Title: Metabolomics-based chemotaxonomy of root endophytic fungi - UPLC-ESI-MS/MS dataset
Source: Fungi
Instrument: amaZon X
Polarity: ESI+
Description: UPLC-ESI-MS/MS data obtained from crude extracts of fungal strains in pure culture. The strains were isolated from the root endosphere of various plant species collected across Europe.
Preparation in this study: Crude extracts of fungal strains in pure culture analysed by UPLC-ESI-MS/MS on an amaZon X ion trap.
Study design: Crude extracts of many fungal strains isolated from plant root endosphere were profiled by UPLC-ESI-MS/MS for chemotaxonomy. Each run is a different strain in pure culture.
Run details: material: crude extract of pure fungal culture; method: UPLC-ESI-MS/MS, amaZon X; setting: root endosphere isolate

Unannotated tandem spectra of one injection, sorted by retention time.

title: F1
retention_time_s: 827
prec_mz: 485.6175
peaks:
  231.104: 27
  305.101: 50
  311.319: 44
  319.114: 30
  411.357: 35
  421.210: 39
  425.360: 39
  427.315: 40
  440.360: 44
  441.238: 27
  443.195: 31
  461.822: 28
  464.192: 29
  466.094: 42
  466.457: 49
  467.324: 100
  468.273: 54
  469.089: 29

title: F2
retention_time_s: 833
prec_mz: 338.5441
peaks:
  106.130: 8
  134.123: 100
  135.131: 11
  210.201: 2
  211.100: 1
  215.178: 1
  225.049: 1
  226.091: 6
  227.052: 1
  252.173: 5
  256.189: 1
  266.171: 34
  267.142: 71
  268.114: 11
  279.984: 2
  282.186: 6
  307.125: 1
  319.313: 3

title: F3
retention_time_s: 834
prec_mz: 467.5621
peaks:
  239.066: 35
  282.991: 11
  283.190: 12
  312.349: 10
  337.051: 12
  369.281: 17
  406.216: 11
  407.201: 11
  421.354: 30
  423.214: 10
  427.210: 100
  445.950: 12
  447.338: 14
  448.135: 10
  449.382: 34
  450.362: 32
  451.278: 39
  451.530: 13

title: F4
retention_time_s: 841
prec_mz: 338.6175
peaks:
  134.029: 100
  135.124: 15
  170.058: 15
  198.147: 7
  210.119: 14
  226.209: 8
  240.169: 10
  252.034: 13
  253.176: 8
  266.158: 23
  267.144: 65
  267.259: 12
  268.140: 22
  279.122: 11
  280.115: 16
  281.159: 10
  320.263: 15
  321.301: 12

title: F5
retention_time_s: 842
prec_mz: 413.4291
peaks:
  149.109: 2
  163.161: 2
  170.997: 13
  189.033: 8
  190.045: 2
  243.109: 2
  252.178: 2
  273.041: 3
  284.241: 1
  301.092: 100
  302.114: 19
  348.088: 2
  367.300: 3
  393.256: 3
  395.162: 5
  396.366: 2
  396.856: 2
  411.333: 13

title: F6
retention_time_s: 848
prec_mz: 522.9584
peaks:
  249.023: 2
  255.084: 2
  268.273: 3
  270.274: 65
  271.315: 12
  296.335: 3
  298.343: 100
  299.323: 24
  394.084: 2
  396.197: 2
  476.274: 3
  477.117: 3
  479.772: 3
  503.194: 1
  504.488: 2
  506.379: 2
  518.526: 3
  521.319: 1

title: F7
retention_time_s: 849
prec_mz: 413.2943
peaks:
  170.935: 6
  189.021: 14
  217.074: 10
  219.209: 5
  283.297: 5
  296.989: 8
  301.089: 100
  302.052: 8
  356.278: 5
  375.212: 6
  379.409: 6
  384.178: 6
  393.250: 33
  394.338: 6
  395.200: 15
  396.132: 10
  397.277: 15
  411.298: 14

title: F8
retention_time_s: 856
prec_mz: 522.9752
peaks:
  255.194: 5
  270.302: 58
  283.171: 6
  296.366: 4
  298.324: 100
  299.353: 18
  322.219: 4
  327.240: 4
  349.125: 4
  351.180: 12
  367.140: 4
  427.238: 4
  461.352: 4
  477.325: 9
  479.220: 4
  482.887: 5
  507.077: 4
  521.217: 6

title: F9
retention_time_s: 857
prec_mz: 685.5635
peaks:
  311.193: 12
  403.193: 15
  515.330: 29
  561.389: 11
  615.277: 11
  639.358: 27
  640.273: 13
  647.378: 25
  648.278: 17
  649.394: 31
  650.332: 12
  651.370: 42
  668.342: 11
  679.334: 12
  680.536: 17
  681.358: 27
  683.355: 100
  683.556: 30

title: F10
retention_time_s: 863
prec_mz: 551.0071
peaks:
  296.293: 3
  298.343: 100
  299.327: 23
  339.139: 1

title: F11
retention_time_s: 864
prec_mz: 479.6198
peaks:
  173.105: 8
  197.099: 100
  198.082: 13
  239.055: 13
  265.209: 17
  311.107: 13
  405.235: 11
  407.334: 10
  411.216: 9
  433.172: 13
  435.331: 9
  438.139: 16
  450.334: 11
  452.418: 11
  454.772: 10
  461.346: 23
  462.453: 31
  463.368: 23

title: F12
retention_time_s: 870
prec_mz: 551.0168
peaks:
  181.093: 2
  195.096: 2
  296.249: 3
  297.128: 3
  298.336: 100
  298.749: 3
  299.333: 24
  350.147: 2
  363.053: 2
  411.043: 2
  419.353: 2
  439.221: 2
  461.215: 2
  491.314: 4
  504.289: 4
  505.406: 3
  532.398: 2
  535.301: 3

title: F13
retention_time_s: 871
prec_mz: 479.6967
peaks:
  186.990: 8
  189.121: 10
  197.154: 100
  198.146: 11
  239.118: 13
  265.278: 15
  295.015: 12
  313.050: 10
  321.147: 8
  405.200: 17
  435.219: 11
  438.247: 13
  438.423: 10
  460.487: 13
  461.435: 9
  462.374: 8
  463.329: 33
  470.846: 8

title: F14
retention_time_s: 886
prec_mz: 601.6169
peaks:
  289.076: 39
  317.152: 29
  321.103: 28
  321.372: 23
  345.082: 23
  387.327: 24
  415.204: 80
  489.276: 31
  513.396: 23
  531.316: 26
  533.321: 45
  543.349: 41
  545.386: 30
  557.285: 45
  565.313: 31
  582.423: 100
  583.365: 68
  585.322: 45

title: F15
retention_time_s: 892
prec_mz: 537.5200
peaks:
  197.125: 13
  213.209: 5
  255.158: 100
  256.123: 14
  285.204: 8
  328.171: 4
  336.203: 4
  392.147: 7
  425.167: 7
  479.307: 5
  491.387: 15
  492.960: 5
  493.269: 4
  497.205: 20
  518.331: 4
  518.689: 5
  519.401: 4
  527.053: 4

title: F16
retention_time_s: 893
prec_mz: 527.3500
peaks:
  197.081: 8
  213.042: 5
  255.159: 41
  256.114: 8
  283.187: 7
  327.140: 37
  388.738: 4
  438.307: 4
  443.265: 5
  459.323: 6
  481.379: 5
  483.315: 4
  485.296: 4
  491.352: 11
  508.393: 8
  509.328: 15
  510.322: 7
  525.384: 100

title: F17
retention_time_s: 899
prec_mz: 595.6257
peaks:
  213.063: 5
  255.155: 24
  256.106: 2
  271.122: 13
  272.064: 1
  312.228: 1
  313.144: 100
  314.157: 15
  315.130: 2
  537.427: 2
  577.428: 2
  578.427: 1
  593.504: 1

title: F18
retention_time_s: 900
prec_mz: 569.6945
peaks:
  213.097: 4
  255.100: 18
  256.100: 4
  271.064: 21
  272.137: 4
  313.146: 100
  314.146: 15
  327.169: 4
  371.167: 18
  372.193: 9
  430.357: 3
  523.161: 6
  535.351: 7
  536.304: 3
  551.293: 5
  553.113: 5
  553.378: 6
  554.195: 3

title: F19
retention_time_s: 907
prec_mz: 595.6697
peaks:
  213.098: 4
  255.123: 25
  256.070: 3
  257.058: 1
  265.022: 1
  271.115: 16
  273.104: 2
  313.182: 100
  314.231: 14
  315.124: 2
  315.364: 1
  355.169: 2
  445.210: 1
  506.281: 1
  537.381: 3
  551.132: 2
  577.302: 4
  579.266: 1

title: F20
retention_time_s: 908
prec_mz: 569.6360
peaks:
  255.094: 20
  271.104: 22
  313.147: 100
  314.183: 13
  327.167: 10
  371.156: 88
  372.087: 8
  372.282: 9
  468.196: 9
  512.260: 11
  513.166: 13
  523.318: 10
  524.291: 16
  535.309: 26
  550.482: 9
  551.255: 30
  552.056: 11
  553.272: 51

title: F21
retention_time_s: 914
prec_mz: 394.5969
peaks:
  115.062: 1
  119.053: 2
  134.115: 100
  135.179: 10
  148.105: 2
  170.054: 2
  211.062: 2
  237.085: 1
  252.076: 3
  268.147: 2
  281.174: 2
  282.106: 10
  282.284: 2
  283.235: 4
  308.225: 1
  322.242: 26
  323.257: 37
  324.227: 11

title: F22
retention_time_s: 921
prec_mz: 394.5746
peaks:
  134.103: 100
  135.110: 10
  199.062: 4
  211.136: 6
  252.169: 4
  267.124: 8
  268.108: 45
  269.155: 15
  282.192: 10
  308.318: 5
  309.209: 5
  322.214: 19
  322.333: 4
  323.244: 45
  324.238: 12
  335.273: 4
  336.265: 13
  337.268: 4

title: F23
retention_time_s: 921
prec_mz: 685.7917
peaks:
  429.062: 22
  430.240: 34
  463.432: 39
  469.115: 49
  501.116: 22
  505.240: 26
  515.180: 41
  542.336: 25
  547.491: 34
  572.960: 44
  660.866: 34
  668.553: 27
  668.945: 23
  669.351: 68
  680.240: 100
  681.335: 28
  681.866: 35
  683.322: 99

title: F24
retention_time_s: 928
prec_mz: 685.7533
peaks:
  196.053: 65
  371.160: 67
  414.334: 44
  429.038: 69
  429.238: 51
  515.336: 50
  516.718: 54
  519.209: 54
  557.523: 49
  565.178: 47
  575.336: 47
  603.617: 76
  616.522: 58
  645.085: 47
  649.150: 83
  651.210: 61
  663.210: 48
  668.116: 100

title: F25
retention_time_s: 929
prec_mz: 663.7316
peaks:
  335.054: 1
  449.334: 1
  481.190: 1
  495.223: 15
  496.246: 4
  497.168: 1
  551.275: 62
  551.722: 1
  552.257: 23
  552.684: 1
  553.248: 4
  607.299: 100
  608.290: 33
  608.743: 1
  609.052: 2
  609.276: 7
  618.135: 1

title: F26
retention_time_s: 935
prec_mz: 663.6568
peaks:
  336.143: 1
  477.387: 2
  489.357: 3
  495.271: 15
  496.183: 4
  496.420: 1
  497.191: 2
  549.295: 3
  551.283: 61
  551.839: 3
  552.258: 25
  553.269: 3
  607.322: 100
  608.319: 42
  609.276: 2
  617.355: 2
  647.257: 1
  661.479: 9

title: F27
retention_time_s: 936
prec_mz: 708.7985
peaks:
  297.359: 1
  323.327: 3
  371.165: 2
  387.288: 2
  429.296: 6
  535.445: 1
  551.161: 2
  607.311: 24
  608.267: 11
  609.351: 2
  641.462: 2
  661.600: 1
  663.375: 100
  664.323: 51
  665.376: 5
  689.398: 2
  691.332: 1
  706.571: 2

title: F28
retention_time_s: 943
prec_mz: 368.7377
peaks:
  130.156: 100
  143.115: 4
  161.178: 6
  166.084: 5
  173.077: 5
  213.991: 7
  251.022: 5
  256.990: 10
  267.111: 6
  282.932: 5
  299.209: 5
  312.376: 49
  313.338: 24
  322.710: 9
  324.354: 84
  325.362: 28
  346.275: 6
  353.192: 6

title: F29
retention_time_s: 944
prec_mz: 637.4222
peaks:
  237.177: 6
  295.051: 5
  297.189: 18
  298.165: 4
  313.193: 9
  355.180: 68
  356.195: 16
  359.276: 7
  519.390: 14
  535.391: 6
  577.401: 100
  578.370: 31
  579.436: 12
  595.295: 5
  619.497: 7
  620.203: 8
  621.411: 4
  635.382: 21

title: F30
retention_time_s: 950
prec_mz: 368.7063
peaks:
  183.085: 3
  227.076: 4
  242.210: 4
  268.120: 4
  269.086: 3
  305.147: 5
  312.356: 6
  313.286: 3
  323.329: 5
  324.287: 100
  325.178: 11
  325.393: 6
  326.366: 3
  327.065: 5
  345.699: 6
  347.054: 4
  350.241: 4
  358.147: 3

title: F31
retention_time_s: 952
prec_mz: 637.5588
peaks:
  295.151: 7
  297.171: 12
  313.099: 8
  337.305: 13
  355.183: 56
  356.200: 19
  359.249: 12
  519.293: 15
  520.309: 7
  553.204: 9
  577.411: 100
  578.391: 52
  579.350: 17
  600.379: 7
  618.489: 11
  619.480: 13
  633.379: 12
  635.464: 48

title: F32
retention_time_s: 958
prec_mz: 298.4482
peaks:
  122.147: 42
  137.993: 41
  154.178: 33
  159.116: 37
  166.207: 40
  170.085: 69
  186.209: 57
  200.959: 31
  204.802: 37
  221.210: 40
  256.958: 54
  261.314: 66
  267.240: 35
  270.291: 100
  276.053: 46
  279.138: 69
  280.211: 52
  280.959: 41

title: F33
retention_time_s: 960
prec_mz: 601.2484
peaks:
  265.045: 5
  313.176: 6
  319.205: 19
  320.179: 5
  349.177: 25
  371.214: 6
  415.188: 26
  416.242: 9
  429.275: 7
  531.391: 9
  543.358: 6
  557.296: 11
  563.286: 10
  581.555: 7
  582.201: 7
  583.253: 24
  584.377: 5
  599.387: 100

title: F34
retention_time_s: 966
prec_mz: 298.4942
peaks:
  152.959: 23
  183.116: 19
  186.992: 29
  198.772: 28
  233.240: 41
  240.084: 52
  242.209: 18
  243.115: 23
  252.741: 19
  254.149: 20
  254.959: 16
  257.147: 36
  270.154: 58
  270.959: 35
  274.841: 21
  279.146: 100
  280.324: 20
  280.960: 22

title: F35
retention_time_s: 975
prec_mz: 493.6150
peaks:
  269.135: 11
  270.026: 3
  317.678: 1
  381.254: 100
  382.217: 17
  383.252: 3
  413.310: 1
  449.324: 2
  475.254: 2

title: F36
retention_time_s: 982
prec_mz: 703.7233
peaks:
  263.118: 11
  285.054: 3
  419.144: 80
  420.229: 14
  525.382: 3
  535.070: 3
  558.584: 3
  569.322: 100
  570.277: 41
  571.341: 7
  630.424: 3
  635.177: 7
  656.459: 4
  659.174: 7
  685.290: 8
  688.160: 5
  699.334: 3
  701.337: 13

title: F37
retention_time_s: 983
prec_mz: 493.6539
peaks:
  265.258: 4
  269.076: 11
  270.139: 4
  381.226: 100
  382.235: 18
  393.197: 4
  395.318: 5
  433.237: 4
  435.216: 4
  447.375: 10
  449.233: 6
  452.170: 4
  471.250: 4
  472.251: 8
  475.102: 5
  475.397: 8
  476.304: 5
  477.237: 7

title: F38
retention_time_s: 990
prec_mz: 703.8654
peaks:
  283.116: 20
  319.226: 16
  405.171: 23
  419.122: 49
  503.198: 35
  520.241: 18
  530.168: 18
  561.283: 17
  569.302: 100
  570.327: 18
  587.244: 21
  617.974: 22
  628.851: 18
  630.116: 17
  646.348: 18
  685.271: 36
  686.287: 24
  696.803: 21

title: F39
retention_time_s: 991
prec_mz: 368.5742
peaks:
  117.053: 4
  221.053: 5
  256.228: 7
  267.111: 9
  280.960: 4
  291.175: 4
  299.268: 5
  312.366: 3
  320.811: 3
  322.304: 5
  324.319: 100
  325.284: 15
  326.132: 4
  344.763: 4
  345.810: 3
  346.067: 4
  348.024: 2
  349.039: 3

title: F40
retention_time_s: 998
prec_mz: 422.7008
peaks:
  120.125: 3
  134.136: 15
  148.123: 10
  149.173: 2
  195.083: 6
  296.241: 4
  322.224: 10
  323.227: 4
  336.255: 100
  337.232: 35
  338.185: 3
  338.374: 2
  350.247: 13
  351.250: 8
  364.296: 2
  375.101: 2
  377.308: 6
  379.264: 2

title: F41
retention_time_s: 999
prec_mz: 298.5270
peaks:
  139.991: 42
  159.053: 26
  163.178: 41
  170.834: 27
  173.150: 26
  182.178: 25
  183.113: 41
  185.010: 30
  239.303: 36
  244.303: 35
  247.084: 40
  252.772: 42
  253.148: 22
  256.709: 25
  265.116: 48
  270.087: 20
  279.142: 48
  280.946: 100

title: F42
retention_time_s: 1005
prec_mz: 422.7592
peaks:
  134.148: 9
  148.148: 13
  195.109: 7
  239.172: 2
  296.139: 3
  296.339: 2
  321.147: 5
  322.201: 9
  323.292: 3
  336.230: 100
  337.232: 28
  338.294: 2
  350.272: 9
  351.257: 7
  364.320: 2
  366.304: 2
  377.236: 10
  403.181: 3

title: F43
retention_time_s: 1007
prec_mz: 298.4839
peaks:
  125.049: 64
  185.937: 56
  200.053: 32
  200.834: 20
  221.210: 33
  251.116: 18
  252.178: 20
  253.088: 24
  255.116: 24
  256.959: 100
  262.240: 32
  263.189: 47
  270.115: 24
  271.052: 27
  278.240: 41
  279.168: 47

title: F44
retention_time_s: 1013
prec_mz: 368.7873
peaks:
  125.022: 2
  177.084: 2
  197.076: 3
  227.200: 2
  285.119: 2
  308.240: 3
  310.241: 3
  311.255: 3
  323.068: 2
  324.326: 100
  325.259: 12
  334.147: 2
  344.029: 3
  349.135: 2
  350.320: 3
  351.293: 3
  353.116: 3
  355.147: 2

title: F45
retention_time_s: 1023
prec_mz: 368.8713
peaks:
  192.993: 3
  193.237: 3
  233.181: 2
  233.866: 2
  248.990: 3
  256.179: 2
  259.211: 2
  268.150: 2
  270.303: 3
  284.807: 3
  305.118: 4
  308.013: 2
  311.058: 3
  324.340: 100
  325.276: 11
  350.068: 2
  351.210: 5
  352.307: 5

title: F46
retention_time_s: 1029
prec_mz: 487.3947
peaks:
  175.035: 10
  191.035: 9
  255.196: 8
  256.281: 10
  273.162: 8
  305.122: 49
  371.176: 19
  415.229: 9
  429.226: 22
  440.992: 11
  441.293: 17
  443.074: 11
  468.229: 8
  469.316: 15
  470.037: 10
  470.397: 8
  471.225: 44
  485.357: 100

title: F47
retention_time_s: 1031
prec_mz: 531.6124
peaks:
  195.106: 18
  251.067: 26
  334.141: 16
  349.127: 100
  362.792: 25
  459.190: 24
  473.287: 24
  474.093: 16
  485.282: 32
  486.286: 19
  487.266: 46
  488.335: 21
  512.356: 14
  513.359: 23
  514.240: 19
  515.258: 93
  516.165: 17
  529.336: 35

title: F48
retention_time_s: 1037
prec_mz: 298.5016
peaks:
  142.116: 44
  147.080: 46
  183.178: 55
  189.140: 84
  217.053: 79
  242.178: 46
  252.797: 100
  253.139: 71
  254.996: 48
  256.247: 63
  260.991: 86
  269.179: 70
  271.740: 54
  276.991: 47
  279.088: 45
  279.712: 74
  281.146: 60
  296.272: 75

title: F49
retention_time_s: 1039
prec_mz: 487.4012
peaks:
  201.125: 12
  203.078: 14
  219.037: 10
  256.198: 10
  305.204: 48
  344.132: 11
  360.035: 13
  429.216: 18
  436.120: 10
  441.088: 12
  441.266: 10
  443.201: 12
  445.321: 11
  459.270: 11
  467.266: 11
  469.277: 17
  471.250: 66
  485.359: 100

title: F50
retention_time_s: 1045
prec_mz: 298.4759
peaks:
  142.928: 34
  177.897: 22
  186.916: 27
  199.015: 100
  199.960: 23
  202.053: 18
  214.022: 49
  229.250: 24
  248.862: 39
  253.084: 52
  256.136: 37
  267.179: 54
  273.803: 23
  279.159: 37
  280.128: 22

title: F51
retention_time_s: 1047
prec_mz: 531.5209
peaks:
  349.110: 45
  356.785: 17
  411.236: 19
  415.148: 16
  451.398: 19
  459.216: 20
  473.317: 28
  479.404: 16
  485.255: 26
  486.162: 28
  487.212: 31
  512.414: 19
  513.088: 22
  513.335: 38
  514.542: 29
  515.233: 100
  529.303: 43
  529.452: 17

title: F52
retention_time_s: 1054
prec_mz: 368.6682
peaks:
  133.146: 5
  135.096: 5
  159.144: 5
  203.192: 9
  227.022: 5
  233.145: 8
  240.964: 7
  245.212: 7
  255.037: 9
  272.991: 5
  311.106: 7
  324.340: 100
  324.900: 8
  342.680: 6
  344.660: 9
  345.740: 12
  346.710: 9
  356.266: 5

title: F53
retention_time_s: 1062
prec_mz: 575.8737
peaks:
  163.149: 33
  175.201: 37
  207.166: 30
  242.150: 52
  263.208: 100
  265.274: 95
  283.174: 43
  313.249: 55
  335.185: 31
  447.389: 28
  495.152: 29
  530.554: 29
  531.177: 85
  531.415: 42
  533.183: 34
  556.833: 38
  557.577: 38
  559.250: 31

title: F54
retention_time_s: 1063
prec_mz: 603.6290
peaks:
  265.199: 100
  321.336: 28
  339.292: 27
  437.181: 53
  529.459: 31
  539.491: 32
  553.610: 32
  558.386: 32
  561.025: 35
  582.755: 47
  583.525: 38
  584.096: 73
  584.674: 32
  585.323: 74
  587.067: 30
  592.835: 27
  600.988: 38
  601.923: 29

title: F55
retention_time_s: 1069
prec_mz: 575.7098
peaks:
  207.022: 28
  245.223: 53
  263.229: 100
  313.304: 77
  319.248: 98
  393.176: 79
  533.238: 29
  538.969: 33
  545.196: 28
  552.986: 30
  555.302: 35
  556.357: 31
  556.816: 29
  557.396: 50
  559.060: 55
  559.262: 72
  567.441: 33
  573.301: 33

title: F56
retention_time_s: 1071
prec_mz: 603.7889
peaks:
  265.242: 67
  356.836: 35
  379.764: 39
  456.147: 37
  475.428: 32
  511.522: 34
  522.678: 43
  558.392: 40
  561.107: 34
  562.068: 42
  581.000: 35
  581.825: 100
  584.087: 38
  584.693: 45
  585.580: 56
  592.340: 33
  594.497: 39
  595.028: 43

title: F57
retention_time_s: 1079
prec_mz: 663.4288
peaks:
  336.198: 7
  422.063: 5
  450.210: 7
  495.218: 10
  496.183: 5
  549.243: 11
  550.237: 9
  551.221: 84
  552.296: 24
  582.163: 5
  607.273: 100
  607.395: 19
  608.280: 60
  621.380: 7
  622.539: 6
  639.516: 6
  647.249: 6
  661.478: 6

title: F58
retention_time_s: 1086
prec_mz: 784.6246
peaks:
  522.547: 100
  523.529: 48
  524.378: 9
  524.604: 5
  564.788: 6
  663.205: 4
  685.374: 4
  701.397: 5
  706.180: 5
  724.500: 4
  730.872: 5
  733.148: 5
  739.391: 4
  739.936: 4
  746.320: 7
  751.585: 4
  756.666: 4
  761.617: 4

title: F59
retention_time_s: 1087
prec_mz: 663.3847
peaks:
  495.247: 12
  543.365: 37
  544.370: 21
  549.222: 6
  551.286: 38
  552.325: 19
  565.469: 6
  606.303: 6
  607.292: 100
  608.080: 7
  608.322: 21
  640.977: 5
  641.902: 5
  642.857: 5
  647.343: 9
  648.324: 15
  661.253: 7
  663.377: 7

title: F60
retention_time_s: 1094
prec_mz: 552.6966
peaks:
  359.893: 16
  361.920: 100
  362.886: 12
  471.703: 14
  472.464: 10
  472.824: 7
  473.701: 8
  490.781: 13
  491.120: 9
  491.733: 19
  492.028: 14
  492.404: 11
  492.796: 10
  493.286: 9
  523.000: 11
  523.536: 17
  523.946: 9
  552.703: 28

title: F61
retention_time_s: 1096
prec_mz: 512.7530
peaks:
  455.192: 62
  471.681: 75
  484.844: 81
  485.966: 60
  486.357: 76
  490.969: 74
  491.412: 74
  491.688: 53
  492.261: 88
  492.857: 100
  493.954: 55
  496.478: 55
  503.702: 56
  504.444: 57
  504.679: 62
  504.951: 50
  505.435: 59
  506.538: 49

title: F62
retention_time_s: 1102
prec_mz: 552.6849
peaks:
  359.911: 18
  361.884: 100
  362.890: 10
  471.670: 11
  472.873: 9
  474.052: 11
  475.729: 8
  490.882: 13
  491.177: 15
  491.726: 12
  492.046: 11
  492.568: 15
  492.920: 17
  493.226: 15
  493.903: 13
  523.145: 12
  523.499: 11
  523.841: 14

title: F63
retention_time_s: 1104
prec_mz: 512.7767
peaks:
  455.311: 61
  471.673: 90
  484.703: 66
  485.385: 64
  485.683: 56
  486.342: 87
  487.563: 55
  489.598: 57
  490.394: 64
  490.776: 70
  490.989: 76
  491.390: 59
  492.204: 56
  493.063: 100
  494.823: 63
  495.447: 64
  505.012: 71
  506.710: 54

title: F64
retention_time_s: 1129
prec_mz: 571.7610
peaks:
  496.585: 7
  510.708: 8
  511.756: 7
  512.710: 100
  513.164: 14
  513.665: 41
  526.704: 6
  529.698: 6
  531.341: 20
  532.187: 19
  532.483: 14
  532.934: 11
  533.174: 6
  533.667: 12
  534.500: 14
  534.857: 6
  552.697: 20
  553.726: 6

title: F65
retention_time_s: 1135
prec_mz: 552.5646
peaks:
  359.860: 12
  361.866: 100
  362.928: 15
  471.765: 14
  472.738: 7
  474.161: 6
  490.981: 8
  491.430: 14
  492.215: 17
  492.466: 9
  492.717: 11
  492.975: 8
  493.350: 7
  494.327: 8
  510.324: 7
  523.207: 10
  523.454: 7
  523.795: 7

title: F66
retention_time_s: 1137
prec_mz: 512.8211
peaks:
  455.180: 42
  471.670: 72
  484.668: 76
  485.755: 57
  486.161: 48
  486.883: 70
  488.385: 45
  489.255: 62
  489.975: 44
  490.541: 56
  491.082: 59
  491.376: 50
  491.969: 89
  492.897: 84
  495.521: 100
  503.435: 42
  505.258: 65
  505.697: 77

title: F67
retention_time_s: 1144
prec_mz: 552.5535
peaks:
  320.024: 30
  326.178: 27
  361.895: 81
  362.794: 46
  431.129: 49
  458.211: 31
  473.210: 100
  474.371: 43
  475.491: 27
  493.986: 40
  494.995: 42
  496.166: 28
  510.670: 47
  517.424: 33
  523.541: 48
  523.744: 28
  534.616: 62
  542.523: 47

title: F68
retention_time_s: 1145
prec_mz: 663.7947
peaks:
  471.553: 6
  474.335: 5
  493.087: 4
  495.176: 12
  496.188: 8
  551.267: 48
  552.178: 19
  553.219: 7
  589.991: 9
  592.407: 5
  607.257: 100
  607.507: 4
  608.332: 26
  609.406: 7
  616.155: 6
  619.116: 3
  634.971: 7
  649.741: 4

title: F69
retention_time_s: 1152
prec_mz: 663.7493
peaks:
  477.119: 12
  493.919: 7
  495.264: 7
  551.204: 54
  551.374: 12
  552.293: 19
  552.594: 8
  553.191: 15
  592.087: 8
  606.896: 19
  607.178: 100
  607.334: 46
  608.148: 26
  608.354: 36
  609.396: 18
  615.834: 8
  646.461: 33
  649.365: 9

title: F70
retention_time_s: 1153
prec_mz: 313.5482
peaks:
  101.136: 4
  103.083: 9
  109.117: 100
  123.053: 20
  138.962: 95
  145.079: 6
  152.178: 17
  169.085: 52
  191.116: 47
  232.959: 21
  254.022: 18
  255.938: 15
  257.302: 12
  269.144: 14
  285.770: 17
  289.896: 15
  290.264: 5
  309.740: 49

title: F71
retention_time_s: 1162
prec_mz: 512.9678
peaks:
  330.115: 59
  367.115: 44
  472.460: 49
  478.705: 50
  479.351: 100
  485.460: 56
  486.287: 47
  489.991: 59
  491.325: 55
  493.714: 67
  495.771: 58
  498.314: 59
  502.771: 51
  503.998: 82
  505.183: 55
  505.569: 55
  508.775: 89
  509.904: 52

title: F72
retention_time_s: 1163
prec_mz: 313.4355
peaks:
  121.053: 28
  121.990: 52
  123.022: 73
  165.209: 32
  207.178: 20
  233.084: 41
  239.136: 5
  241.866: 36
  256.049: 6
  285.928: 30
  293.896: 35
  304.210: 100
  311.288: 46
